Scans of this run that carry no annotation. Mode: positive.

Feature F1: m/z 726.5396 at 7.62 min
LARGE (20-100%)	685.430; 726.534
MEDIUM (5-20%)	164.013; 549.473; 683.497; 685.465; 691.593
SMALL (0-5%)	55.057; 307.306; 335.119; 337.281; 415.213; 455.367; 549.498; 585.523; 683.520; 709.594

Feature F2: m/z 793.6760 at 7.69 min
LARGE (20-100%)	184.076; 734.603
MEDIUM (5-20%)	186.076; 387.278; 404.303; 545.920; 607.555; 608.566; 608.576; 610.547; 610.597; 610.625; 641.553; 642.522; 652.557; 734.523; 735.444; 750.606

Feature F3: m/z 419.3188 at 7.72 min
LARGE (20-100%)	71.087; 149.022
MEDIUM (5-20%)	57.073; 85.102; 127.144; 127.154
SMALL (0-5%)	167.032

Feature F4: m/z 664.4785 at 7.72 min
LARGE (20-100%)	495.266; 496.266; 552.329; 608.392
MEDIUM (5-20%)	383.137; 384.149; 439.205; 440.208; 551.328; 607.394
SMALL (0-5%)	327.069; 496.310; 549.490; 565.552; 565.570; 629.545; 641.498

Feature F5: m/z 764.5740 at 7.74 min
LARGE (20-100%)	764.568
MEDIUM (5-20%)	102.128; 579.529
SMALL (0-5%)	184.068; 465.316; 551.316; 607.383; 663.448; 663.482; 665.547; 705.460; 705.489

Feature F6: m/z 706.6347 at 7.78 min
LARGE (20-100%)	88.113; 435.247
MEDIUM (5-20%)	184.074

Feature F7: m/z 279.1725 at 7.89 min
LARGE (20-100%)	98.976; 149.023; 158.996; 159.032; 201.045; 219.054
MEDIUM (5-20%)	88.111; 205.081; 219.088
SMALL (0-5%)	54.986; 121.029; 171.040; 173.050; 183.030; 219.014; 219.020; 219.106; 237.162

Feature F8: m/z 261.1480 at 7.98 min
LARGE (20-100%)	98.975; 99.977; 141.002; 159.001
MEDIUM (5-20%)	140.001; 141.038; 159.027; 160.004; 160.036; 200.028; 200.064; 201.030; 201.063; 220.092
SMALL (0-5%)	83.000; 178.056; 219.126; 220.061

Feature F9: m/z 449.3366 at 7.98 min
LARGE (20-100%)	59.062; 449.338
SMALL (0-5%)	59.082; 102.130; 153.996; 350.332

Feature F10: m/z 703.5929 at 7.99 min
LARGE (20-100%)	618.515
MEDIUM (5-20%)	621.529; 703.601
SMALL (0-5%)	59.060; 59.067; 107.967; 184.073; 313.274; 327.245; 339.288; 405.295; 406.297; 577.516; 597.493; 598.491; 602.532; 641.499; 701.697

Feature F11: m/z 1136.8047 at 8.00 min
LARGE (20-100%)	632.627; 956.757; 1118.788; 1118.814; 1136.812
MEDIUM (5-20%)	264.267; 614.627; 617.530; 632.663; 650.669; 974.815
SMALL (0-5%)	617.499; 794.693

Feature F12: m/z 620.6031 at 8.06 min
LARGE (20-100%)	236.235; 602.584; 603.534
MEDIUM (5-20%)	88.114; 262.254; 264.270; 269.219; 287.238; 361.271; 584.579; 602.643; 620.601
SMALL (0-5%)	203.182; 224.236; 254.245; 584.553; 585.516; 603.570

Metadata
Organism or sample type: Homo sapiens
Sample: material: plasma
Title: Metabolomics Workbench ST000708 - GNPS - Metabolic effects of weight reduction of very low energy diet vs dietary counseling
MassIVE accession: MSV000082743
